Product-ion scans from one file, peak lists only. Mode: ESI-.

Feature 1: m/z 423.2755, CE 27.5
LARGE, > 50 %: 85.030; 423.273
MEDIUM, 15–50 %: 323.259; 363.254; 87.009; 167.035
SMALL, ≤ 15 %: 185.046; 279.233; 125.025; 111.009; 143.035; 59.014; 324.264; 99.045; 123.045; 139.040; 255.233; 115.041; 405.264; 364.255; 73.029; 111.045; 61.988; 138.032; 83.014; 57.034; 281.247; 97.030; 152.995; 81.034

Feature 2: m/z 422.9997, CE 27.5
LARGE, > 50 %: 379.010
MEDIUM, 15–50 %: 351.015; 422.999
SMALL, ≤ 15 %: 380.013; 295.025; 176.035; 323.020; 251.035; 223.040; 352.017; 195.045; 239.035; 103.040; 267.029; 350.008; 175.027; 279.029

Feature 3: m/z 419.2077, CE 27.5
LARGE, > 50 %: 419.205; 139.040
MEDIUM, 15–50 %: 165.019; 124.017
SMALL, ≤ 15 %: 137.025; 152.011; 95.050; 125.025; 97.030; 277.144; 193.051; 179.035; 166.026; 261.113; 71.050; 140.044; 69.034; 127.040; 401.194; 57.034; 83.050; 70.037; 233.155; 81.034; 96.960

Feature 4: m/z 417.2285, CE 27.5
LARGE, > 50 %: 85.030
MEDIUM, 15–50 %: 317.212; 357.207; 87.009
SMALL, ≤ 15 %: 125.024; 167.035; 99.045; 59.014; 111.009; 139.040; 123.045; 143.035; 57.035; 375.215; 399.216; 318.214; 95.050; 358.210; 115.040; 141.019; 138.032; 79.019; 97.030; 113.025; 73.029; 83.014; 185.046; 273.186; 71.050; 86.033; 275.201

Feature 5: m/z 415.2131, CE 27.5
LARGE, > 50 %: 125.025; 415.209
MEDIUM, 15–50 %: 81.035; 57.035; 166.027; 179.035
SMALL, ≤ 15 %: 113.025; 95.014; 355.229; 152.012; 124.017; 85.030; 141.056; 151.004; 373.241; 95.050; 97.030; 59.014; 123.009; 83.014; 356.234; 371.260; 113.061; 137.024; 235.098; 69.035; 193.051; 123.045; 126.028; 180.043; 373.200; 83.050; 153.019; 301.217; 273.187; 109.030

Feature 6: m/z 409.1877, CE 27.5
LARGE, > 50 %: 139.040; 409.187
MEDIUM, 15–50 %: 96.960; 124.017
SMALL, ≤ 15 %: 165.019; 179.035; 193.051; 137.025; 140.044; 249.113; 85.030; 329.030; 59.014; 152.011; 125.025

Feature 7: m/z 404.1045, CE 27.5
LARGE, > 50 %: 61.988

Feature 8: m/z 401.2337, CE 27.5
LARGE, > 50 %: 401.231
MEDIUM, 15–50 %: 383.223
SMALL, ≤ 15 %: 61.988; 384.225; 121.030; 246.823; 341.206; 71.050; 99.045; 80.958

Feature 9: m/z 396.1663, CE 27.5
LARGE, > 50 %: 61.988

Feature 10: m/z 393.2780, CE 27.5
LARGE, > 50 %: 264.273; 119.046; 236.742

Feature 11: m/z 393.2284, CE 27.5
LARGE, > 50 %: 393.226
MEDIUM, 15–50 %: 375.218
SMALL, ≤ 15 %: 193.051; 151.040; 111.045; 127.040; 123.045; 165.056; 109.030; 153.056; 169.160; 57.035; 71.050; 113.025; 99.045; 85.030; 125.061; 69.035; 205.051; 351.211; 149.061; 59.014; 167.072; 167.035; 155.035; 333.205; 83.050; 195.175; 196.037; 337.200; 177.055; 376.219; 95.050; 152.047; 163.039; 177.019

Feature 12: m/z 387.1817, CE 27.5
LARGE, > 50 %: 125.025; 387.179
MEDIUM, 15–50 %: 139.040; 153.056; 179.035; 81.035; 57.035; 166.027; 95.050; 95.014; 97.030; 124.017; 193.050
SMALL, ≤ 15 %: 85.030; 180.043; 152.012; 207.066; 151.004; 165.019; 262.121; 83.014; 123.009; 71.050; 343.227; 85.066; 83.050; 123.045; 289.145; 59.014; 109.066; 65.003; 79.019; 111.045; 123.082; 107.050; 138.032

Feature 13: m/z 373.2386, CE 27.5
LARGE, > 50 %: 373.236
MEDIUM, 15–50 %: 85.030; 141.056
SMALL, ≤ 15 %: 71.050; 329.241; 355.228; 303.233; 125.024; 99.045; 317.213; 95.050; 79.019; 139.040; 123.046; 97.030; 273.186; 140.044; 301.181; 57.035; 96.054; 141.020; 151.004; 59.014; 113.061; 86.033; 73.029; 304.238; 328.239; 72.054; 327.233; 356.232

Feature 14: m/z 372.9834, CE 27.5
LARGE, > 50 %: 300.999
MEDIUM, 15–50 %: 328.994; 175.979; 79.957; 192.043
SMALL, ≤ 15 %: 229.014; 302.002; 299.991; 283.996; 185.025; 201.020; 145.030; 372.984; 173.024; 245.009; 257.009; 293.151; 329.997; 157.029; 59.014; 273.003; 163.040; 226.998; 117.035; 133.030; 125.025

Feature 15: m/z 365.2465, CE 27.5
LARGE, > 50 %: 69.496
SMALL, ≤ 15 %: 141.884; 176.025; 101.500

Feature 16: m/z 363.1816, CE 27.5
LARGE, > 50 %: 363.179
MEDIUM, 15–50 %: 152.012; 124.017; 303.160; 321.171; 59.014; 139.040; 289.145
SMALL, ≤ 15 %: 179.035; 165.019; 166.027; 227.144; 305.140; 322.174; 235.097; 304.164; 151.004; 95.014; 95.050; 125.025; 65.003; 245.153; 97.029; 140.043; 137.024; 193.050; 123.008; 290.147; 153.015; 113.097; 138.032; 221.080; 259.169; 57.034; 85.029; 114.100

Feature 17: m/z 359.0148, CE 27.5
LARGE, > 50 %: 217.003; 59.014
MEDIUM, 15–50 %: 201.026; 174.993
SMALL, ≤ 15 %: 359.016; 218.007; 61.988; 202.027; 69.984; 157.036

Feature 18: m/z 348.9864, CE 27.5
LARGE, > 50 %: 61.988; 206.975
SMALL, ≤ 15 %: 205.997; 207.976; 205.001

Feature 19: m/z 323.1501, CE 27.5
LARGE, > 50 %: 166.027; 151.004; 323.149; 305.140
MEDIUM, 15–50 %: 307.025; 277.145; 125.025; 281.139; 141.020; 124.017; 97.029; 99.009; 152.012; 95.014
SMALL, ≤ 15 %: 81.035; 179.035; 308.031; 261.150; 123.009; 198.017; 83.014; 250.121; 306.142; 57.034; 69.035; 107.014; 279.160; 207.066; 282.112; 165.019; 65.003; 137.024; 193.051; 71.014; 71.050; 167.031

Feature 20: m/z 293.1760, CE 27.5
LARGE, > 50 %: 221.155; 236.105
MEDIUM, 15–50 %: 220.147
SMALL, ≤ 15 %: 205.123; 71.014; 293.176; 192.116; 222.158; 237.109; 177.092; 218.094

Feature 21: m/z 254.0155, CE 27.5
LARGE, > 50 %: 61.988
MEDIUM, 15–50 %: 122.033; 121.030; 96.960
SMALL, ≤ 15 %: 87.009; 174.085; 175.098; 71.091; 71.087; 74.991; 167.039

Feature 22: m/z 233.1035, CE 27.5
LARGE, > 50 %: 233.104; 217.072; 149.010
SMALL, ≤ 15 %: 134.994; 74.991; 218.073; 161.064; 93.001; 136.973; 150.009; 159.085

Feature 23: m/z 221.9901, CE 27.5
LARGE, > 50 %: 96.960
SMALL, ≤ 15 %: 221.990; 79.957

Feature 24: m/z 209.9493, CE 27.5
LARGE, > 50 %: 61.988
MEDIUM, 15–50 %: 209.949

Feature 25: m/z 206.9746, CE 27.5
LARGE, > 50 %: 61.988
SMALL, ≤ 15 %: 206.975

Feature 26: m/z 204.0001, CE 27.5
LARGE, > 50 %: 61.988
SMALL, ≤ 15 %: 59.014

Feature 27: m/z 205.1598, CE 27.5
LARGE, > 50 %: 205.160
SMALL, ≤ 15 %: 189.129; 69.471

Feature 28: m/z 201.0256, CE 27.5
LARGE, > 50 %: 59.014
SMALL, ≤ 15 %: 201.026; 157.036; 159.015

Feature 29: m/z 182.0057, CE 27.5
LARGE, > 50 %: 96.960; 108.022
MEDIUM, 15–50 %: 152.012; 79.957
SMALL, ≤ 15 %: 182.005; 95.952; 164.986; 109.024; 138.056; 80.965; 120.997; 71.014; 153.015

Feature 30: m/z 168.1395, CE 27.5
LARGE, > 50 %: 58.030
SMALL, ≤ 15 %: 125.025; 168.139

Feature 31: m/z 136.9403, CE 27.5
LARGE, > 50 %: 136.940
MEDIUM, 15–50 %: 93.035
SMALL, ≤ 15 %: 74.991; 79.957; 77.013; 108.022; 75.009; 94.038; 109.030; 94.030; 95.952; 120.946; 81.035

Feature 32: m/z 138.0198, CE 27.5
LARGE, > 50 %: 138.020; 108.022
SMALL, ≤ 15 %: 109.025

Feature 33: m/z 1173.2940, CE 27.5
LARGE, > 50 %: 300.027; 579.135; 271.025
MEDIUM, 15–50 %: 593.151; 255.030
SMALL, ≤ 15 %: 243.030; 301.033; 580.139; 272.029; 151.004; 594.155; 299.020; 178.999; 254.022

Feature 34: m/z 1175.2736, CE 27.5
LARGE, > 50 %: 609.146; 300.027; 271.025
MEDIUM, 15–50 %: 255.030; 565.120
SMALL, ≤ 15 %: 243.030; 301.033; 610.149; 151.004; 316.022; 178.999; 272.029; 299.020; 227.035; 254.022

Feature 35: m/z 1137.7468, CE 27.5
LARGE, > 50 %: 487.343
SMALL, ≤ 15 %: 488.346

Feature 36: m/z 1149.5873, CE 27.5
LARGE, > 50 %: 483.187
SMALL, ≤ 15 %: 169.014; 125.025; 484.191; 123.009; 151.004; 96.960; 139.004; 291.091; 107.014; 168.007; 140.012

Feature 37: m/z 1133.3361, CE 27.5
LARGE, > 50 %: 595.131; 316.022
MEDIUM, 15–50 %: 271.025; 287.020
SMALL, ≤ 15 %: 596.134; 317.028; 214.027; 270.017; 259.025; 242.022; 178.999; 151.004; 243.030; 288.026

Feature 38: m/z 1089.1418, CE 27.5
LARGE, > 50 %: 300.999; 783.069
MEDIUM, 15–50 %: 275.020
SMALL, ≤ 15 %: 229.014; 784.074; 257.009; 201.020; 203.035; 302.002; 249.041; 185.024; 231.031; 299.993; 283.996; 481.061; 258.016; 173.024; 245.009; 145.030

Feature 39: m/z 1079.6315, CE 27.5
LARGE, > 50 %: 355.191
SMALL, ≤ 15 %: 153.056; 356.195; 311.202; 195.066; 179.035; 207.067; 125.025; 111.045; 81.035; 194.058

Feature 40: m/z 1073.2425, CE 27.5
LARGE, > 50 %: 609.146; 316.022
MEDIUM, 15–50 %: 271.025; 287.020
SMALL, ≤ 15 %: 463.089; 610.150; 317.027; 214.027; 270.017; 259.025; 178.999; 242.022; 151.004; 243.030; 288.025

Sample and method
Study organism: Syzygium hancei
Instrument: Q Exactive
Project: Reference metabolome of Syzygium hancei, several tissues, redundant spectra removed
